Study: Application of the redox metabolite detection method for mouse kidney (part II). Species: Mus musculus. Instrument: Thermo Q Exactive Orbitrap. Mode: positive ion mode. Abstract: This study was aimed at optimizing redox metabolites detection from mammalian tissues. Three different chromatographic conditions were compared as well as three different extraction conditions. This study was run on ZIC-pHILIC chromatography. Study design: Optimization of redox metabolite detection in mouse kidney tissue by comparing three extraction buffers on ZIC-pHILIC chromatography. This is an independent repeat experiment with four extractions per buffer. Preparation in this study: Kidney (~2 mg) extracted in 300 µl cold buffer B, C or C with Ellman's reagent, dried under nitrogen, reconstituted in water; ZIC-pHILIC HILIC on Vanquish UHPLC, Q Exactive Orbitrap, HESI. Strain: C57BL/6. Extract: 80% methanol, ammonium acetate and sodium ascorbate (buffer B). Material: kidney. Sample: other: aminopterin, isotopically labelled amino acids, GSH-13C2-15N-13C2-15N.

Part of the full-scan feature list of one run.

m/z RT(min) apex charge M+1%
862.555 1.88 4.7e5 - -
796.546 1.88 4.6e5 - -
558.403 1.88 4.6e5 - -
610.183 1.88 4.4e5 1 62
934.526 1.88 4.2e5 - -
762.542 1.88 4.1e5 1 72
84.507 1.88 4.0e5 - -
90.065 1.88 4.0e5 - -
87.173 1.88 4.0e5 - -
692.558 1.88 4.0e5 - -
84.950 1.88 3.9e5 - -
84.949 1.88 3.6e5 - -
399.251 1.88 3.5e5 - -
848.577 1.88 3.4e5 - -
87.398 1.88 3.0e5 - -
81.393 1.88 2.8e5 - -
85.062 1.88 2.8e5 - -
87.510 1.88 2.8e5 - -
685.203 1.88 2.6e5 - -
198.146 1.88 2.5e5 - -
796.515 1.88 2.4e5 - -
89.394 1.88 2.4e5 - -
754.570 1.88 2.4e5 - -
90.176 1.88 2.3e5 - -
90.843 1.88 1.8e5 - -
84.509 1.91 1.0e6 - -
84.396 1.91 1.0e6 - -
616.444 1.91 9.4e5 1 30
742.574 1.91 8.5e5 1 57
528.392 1.91 7.3e5 - -
81.617 1.91 6.6e5 - -
84.507 1.91 6.4e5 - -
868.530 1.91 5.9e5 1 61
406.295 1.91 5.7e5 - -
87.399 1.91 5.6e5 - -
844.529 1.91 5.3e5 - -
842.588 1.91 4.9e5 - -
84.620 1.91 4.5e5 - -
889.561 1.91 4.5e5 - -
646.455 1.91 4.4e5 - -
514.377 1.91 4.2e5 - -
81.730 1.91 3.6e5 - -
87.287 1.91 3.5e5 - -
81.728 1.91 3.3e5 - -
87.511 1.91 3.0e5 - -
85.398 1.91 2.4e5 - -
85.061 1.91 2.2e5 - -
730.539 1.93 1.1e6 1 67
872.561 1.93 8.8e5 1 52
812.669 1.93 7.0e5 - -
874.576 1.93 5.8e5 - -
77.949 1.93 5.6e5 - -
797.585 1.93 5.5e5 - -
884.528 1.93 5.4e5 - -
650.438 1.93 5.1e5 - -
740.556 1.93 4.6e5 - -
758.640 1.93 4.5e5 - -
887.545 1.93 3.9e5 - -
554.288 1.93 3.4e5 - -
646.408 1.93 3.0e5 - -
716.554 1.93 2.9e5 - -
773.588 1.96 3.6e5 - -
790.620 1.96 3.0e5 - -
658.407 1.96 2.8e5 - -
422.290 1.96 2.5e5 - -
526.313 1.98 7.9e5 - -
676.418 1.98 7.3e5 1 51
622.371 1.98 7.3e5 - -
246.152 1.98 7.0e5 - -
236.222 1.98 7.0e5 - -
719.576 1.98 6.8e5 - -
606.376 1.98 6.4e5 - -
345.274 1.98 6.0e5 - -
645.302 1.98 5.7e5 - -
721.592 1.98 5.4e5 - -
596.334 1.98 4.4e5 - -
648.422 1.98 4.4e5 - -
900.521 1.98 3.5e5 - -
358.295 1.98 3.3e5 - -
634.406 1.98 3.2e5 - -
279.158 1.98 2.7e5 - -
918.532 1.98 2.6e5 - -
601.334 2.00 1.1e6 1 35
78.173 2.00 1.1e6 - -
689.558 2.00 1.0e6 - -
361.273 2.00 9.1e5 - -
550.387 2.00 8.7e5 - -
77.950 2.00 7.2e5 - -
675.542 2.00 7.2e5 - -
290.141 2.00 6.6e5 - -
592.397 2.00 6.3e5 - -
78.286 2.00 6.2e5 - -
546.283 2.00 6.2e5 - -
78.285 2.00 4.7e5 - -
603.291 2.00 4.6e5 - -
332.207 2.00 4.3e5 - -
476.373 2.00 4.3e5 - -
664.418 2.00 4.0e5 - -
678.432 2.00 3.7e5 - -
78.062 2.00 3.5e5 - -
474.357 2.00 3.4e5 - -
632.392 2.00 3.4e5 - -
620.392 2.00 3.2e5 - -
78.061 2.00 2.3e5 - -
622.407 2.03 1.1e6 1 48
621.303 2.03 9.4e5 - -
594.377 2.03 7.9e5 - -
246.115 2.03 6.9e5 - -
219.195 2.03 6.5e5 - -
298.147 2.03 6.4e5 - -
555.292 2.03 4.5e5 - -
570.354 2.05 9.9e5 - -
472.342 2.05 9.7e5 - -
813.682 2.05 9.5e5 - -
548.371 2.05 8.3e5 - -
596.356 2.05 7.3e5 - -
480.404 2.05 5.3e5 - -
638.402 2.05 4.1e5 - -
228.159 2.05 3.7e5 - -
580.433 2.05 3.1e5 - -
480.344 2.08 1.1e6 - -
446.326 2.08 1.1e6 - -
478.292 2.08 1.0e6 - -
438.298 2.08 8.8e5 - -
510.392 2.08 8.0e5 - -
399.357 2.08 5.5e5 - -
584.328 2.08 5.1e5 - -
814.625 2.08 4.9e5 - -
506.360 2.10 1.0e6 - -
456.405 2.10 7.7e5 - -
414.358 2.10 4.0e5 - -
124.084 2.10 3.8e5 - -
272.131 2.12 1.0e6 - -
113.060 2.12 9.5e5 - -
236.149 2.12 7.3e5 - -
264.180 2.12 5.4e5 - -
412.342 2.12 4.4e5 - -
551.390 2.12 4.1e5 - -
785.651 2.15 8.2e5 - -
386.326 2.15 5.7e5 - -
613.350 2.15 5.6e5 - -
163.133 2.15 5.0e5 - -
509.379 2.15 3.9e5 - -
442.352 2.17 1.1e6 - -
534.295 2.17 8.9e5 - -
240.195 2.17 8.8e5 - -
478.328 2.17 7.4e5 - -
444.368 2.17 6.5e5 - -
152.026 2.17 5.8e5 - -
246.170 2.17 5.7e5 - -
394.295 2.17 5.1e5 - -
180.065 2.20 9.0e5 - -
128.062 2.20 8.2e5 - -
91.769 2.20 3.2e5 - -
163.031 2.22 1.1e6 - -
222.086 2.22 1.0e6 - -
468.308 2.22 8.4e5 - -
440.337 2.22 7.6e5 - -
239.996 2.22 7.3e5 - -
129.069 2.22 5.5e5 - -
731.606 2.22 5.0e5 - -
814.686 2.22 4.8e5 - -
166.041 2.22 3.8e5 - -
87.399 2.22 2.6e5 - -
240.072 2.25 5.8e5 - -
512.335 2.25 3.7e5 - -
224.065 2.27 9.1e5 - -
116.062 2.27 9.0e5 - -
189.046 2.27 8.8e5 - -
382.295 2.27 7.8e5 - -
552.330 2.27 6.9e5 - -
165.046 2.27 6.8e5 - -
165.010 2.27 6.5e5 - -
742.535 2.27 5.4e5 - -
371.229 2.27 4.5e5 - -
206.073 2.29 8.7e5 - -
225.082 2.29 6.4e5 - -
360.362 2.29 5.3e5 - -
536.165 2.29 4.0e5 - -
190.090 2.29 4.0e5 - -
88.076 2.29 3.7e5 - -
414.321 2.32 1.1e6 - -
146.117 2.32 7.8e5 - -
203.139 2.32 6.4e5 - -
180.102 2.32 5.8e5 - -
238.143 2.32 5.1e5 - -
413.147 2.32 4.7e5 - -
748.527 2.32 4.4e5 - -
298.273 2.32 4.3e5 - -
245.185 2.34 7.2e5 - -
718.573 2.34 3.9e5 - -
166.086 2.34 3.3e5 - -
241.180 2.37 9.1e5 - -
300.289 2.37 8.2e5 - -
267.116 2.37 7.3e5 - -
152.128 2.37 7.3e5 - -
304.248 2.37 6.8e5 - -
164.074 2.37 6.7e5 - -
224.172 2.37 4.7e5 - -
707.541 2.37 4.4e5 - -
132.102 2.37 4.1e5 - -
313.095 2.37 2.9e5 - -
388.306 2.39 7.6e5 - -
386.290 2.39 5.5e5 - -
268.073 2.39 4.7e5 - -
786.656 2.39 3.6e5 - -
223.169 2.39 3.5e5 - -
854.565 2.39 3.4e5 - -
744.557 2.39 2.6e5 - -
236.222 2.39 2.4e5 - -
315.264 2.42 1.0e6 - -
384.274 2.42 7.8e5 - -
216.069 2.42 6.8e5 - -
275.105 2.42 5.5e5 - -
274.201 2.42 3.8e5 - -
774.542 2.42 2.8e5 - -
770.601 2.42 2.7e5 - -
190.070 2.42 2.4e5 - -
829.554 2.42 2.2e5 - -
172.133 2.44 1.1e6 - -
208.097 2.44 8.2e5 - -
302.232 2.44 8.0e5 - -
641.184 2.44 7.7e5 - -
266.123 2.44 7.2e5 - -
270.089 2.44 6.1e5 - -
454.066 2.44 5.6e5 - -
300.201 2.44 5.5e5 - -
476.271 2.44 5.1e5 - -
183.076 2.44 4.0e5 - -
275.196 2.44 3.7e5 - -
737.578 2.44 3.2e5 - -
468.780 2.44 3.1e5 - -
489.163 2.44 2.2e5 - -
138.994 2.44 2.1e5 - -
143.107 2.44 1.8e5 - -
256.175 2.47 1.0e6 - -
222.097 2.47 8.4e5 - -
360.274 2.47 7.3e5 - -
196.097 2.47 5.9e5 - -
358.258 2.47 5.0e5 - -
242.084 2.47 3.4e5 - -
274.183 2.47 2.9e5 - -
495.785 2.47 2.8e5 - -
815.695 2.47 2.7e5 - -
399.159 2.47 2.5e5 - -
448.764 2.49 6.4e5 2 57
475.770 2.49 5.2e5 - -
149.107 2.49 4.7e5 - -
428.110 2.49 4.6e5 - -
210.032 2.49 4.2e5 - -
462.762 2.49 3.7e5 2 61
815.575 2.49 3.5e5 - -
213.069 2.49 3.3e5 - -
177.046 2.51 8.3e5 - -
420.751 2.51 6.7e5 2 61
332.243 2.51 4.6e5 - -
286.201 2.51 3.0e5 - -
772.584 2.51 2.2e5 - -
240.115 2.51 2.2e5 - -
84.509 2.51 2.0e5 - -
427.741 2.54 1.0e6 2 57
209.073 2.54 9.8e5 - -
434.748 2.54 4.0e5 - -
192.032 2.54 3.0e5 - -
205.041 2.56 1.0e6 - -
212.149 2.56 7.8e5 - -
244.091 2.56 7.0e5 - -
211.070 2.56 3.3e5 - -
194.085 2.56 2.3e5 - -
259.165 2.56 2.1e5 - -
128.107 2.59 4.6e5 - -
428.214 2.59 4.3e5 - -
726.560 2.59 3.1e5 - -
179.043 2.59 2.8e5 - -
207.038 2.59 2.8e5 - -
462.146 2.59 2.7e5 - -
77.038 2.59 2.0e5 - -
241.075 2.61 4.7e5 - -
219.095 2.61 4.2e5 - -
473.272 2.61 4.0e5 - -
100.076 2.61 2.0e5 - -
562.327 2.61 1.7e5 - -
87.399 2.61 1.4e5 - -
190.053 2.64 5.3e5 - -
199.071 2.66 9.3e5 - -
256.054 2.66 7.2e5 - -
221.021 2.66 5.5e5 - -
221.197 2.66 5.4e5 - -
141.066 2.66 3.9e5 - -
249.184 2.66 3.5e5 - -
243.097 2.66 3.2e5 - -
146.060 2.66 2.9e5 - -
369.428 2.66 2.3e5 - -
224.041 2.66 2.3e5 - -
221.076 2.66 2.1e5 - -
181.026 2.69 4.5e5 - -
504.210 2.69 4.5e5 - -
260.076 2.69 3.5e5 - -
772.525 2.69 2.2e5 - -
195.101 2.69 2.0e5 - -
113.060 2.69 1.7e5 - -
219.079 2.71 6.5e5 - -
254.075 2.71 4.6e5 - -
725.557 2.71 4.5e5 - -
221.090 2.71 3.9e5 - -
149.023 2.71 3.4e5 - -
211.180 2.71 3.1e5 - -
356.127 2.71 3.1e5 - -
844.524 2.71 3.0e5 - -
245.006 2.71 2.2e5 - -
248.168 2.71 2.1e5 - -
198.052 2.71 2.0e5 - -
476.777 2.71 1.7e5 - -
229.154 2.71 1.6e5 - -
171.101 2.74 9.0e5 - -
207.050 2.74 5.5e5 - -
189.039 2.74 4.5e5 - -
158.154 2.74 4.4e5 - -
239.138 2.76 9.1e5 - -
160.097 2.76 4.9e5 - -
161.044 2.76 4.1e5 - -
229.032 2.76 3.8e5 - -
193.042 2.76 3.4e5 - -
155.107 2.76 2.3e5 - -
228.087 2.76 2.2e5 - -
258.061 2.76 1.8e5 - -
153.091 2.76 1.5e5 - -
361.366 2.76 1.2e5 - -
412.321 2.78 4.1e5 - -
273.253 2.78 1.7e5 - -
721.591 2.78 1.5e5 - -
258.070 2.81 5.2e5 - -
221.036 2.81 3.7e5 - -
164.037 2.81 3.4e5 - -
202.107 2.81 2.7e5 - -
246.097 2.81 2.1e5 - -
210.196 2.81 1.9e5 - -
285.144 2.81 1.4e5 - -
184.181 2.81 1.3e5 - -
402.132 2.83 8.1e5 - -
295.168 2.83 7.7e5 1 19
240.106 2.83 5.0e5 - -
217.154 2.83 2.3e5 - -
133.086 2.83 1.9e5 - -
216.069 2.83 1.8e5 - -
449.132 2.83 1.4e5 - -
261.108 2.83 1.3e5 - -
269.095 2.86 8.0e5 - -
89.060 2.86 3.8e5 - -
397.152 2.86 2.7e5 - -
211.169 2.86 1.5e5 - -
84.509 2.86 1.2e5 - -
192.087 2.86 1.1e5 - -
440.069 2.86 1.1e5 - -
196.154 2.88 7.5e5 - -
124.087 2.88 6.0e5 - -
250.111 2.88 4.4e5 - -
125.071 2.88 3.9e5 - -
257.149 2.88 2.4e5 - -
134.081 2.88 1.8e5 - -
448.290 2.88 1.7e5 - -
318.217 2.88 1.7e5 - -
320.243 2.88 1.4e5 - -
266.087 2.88 1.4e5 - -
413.324 2.88 1.3e5 - -
261.188 2.91 9.6e5 - -
404.129 2.91 3.2e5 - -
423.101 2.91 2.2e5 - -
316.139 2.91 2.0e5 - -
171.076 2.91 1.8e5 - -
874.785 2.91 1.6e5 - -
720.553 2.91 1.3e5 - -
251.048 2.91 1.3e5 - -
438.071 2.93 2.7e5 - -
477.163 2.93 1.4e5 - -
183.113 2.93 1.4e5 - -
275.160 2.96 5.3e5 - -
452.108 2.96 3.5e5 - -
105.033 2.96 3.4e5 - -
158.081 2.96 2.7e5 - -
192.069 2.96 1.5e5 - -
198.113 2.96 1.5e5 - -
422.097 2.98 9.2e5 - -
298.096 2.98 6.8e5 - -
391.284 2.98 4.2e5 - -
424.094 2.98 3.5e5 - -
275.105 2.98 2.8e5 - -
330.227 2.98 2.3e5 - -
404.117 2.98 2.3e5 - -
116.071 2.98 2.1e5 - -
296.098 2.98 1.0e5 - -
159.029 3.01 5.5e5 - -
169.097 3.01 2.4e5 - -
144.102 3.01 2.3e5 - -
251.123 3.01 1.9e5 - -
247.107 3.01 1.6e5 - -
763.599 3.01 1.4e5 - -
436.160 3.03 4.0e5 1 26
237.123 3.03 1.8e5 - -
258.170 3.03 1.8e5 - -
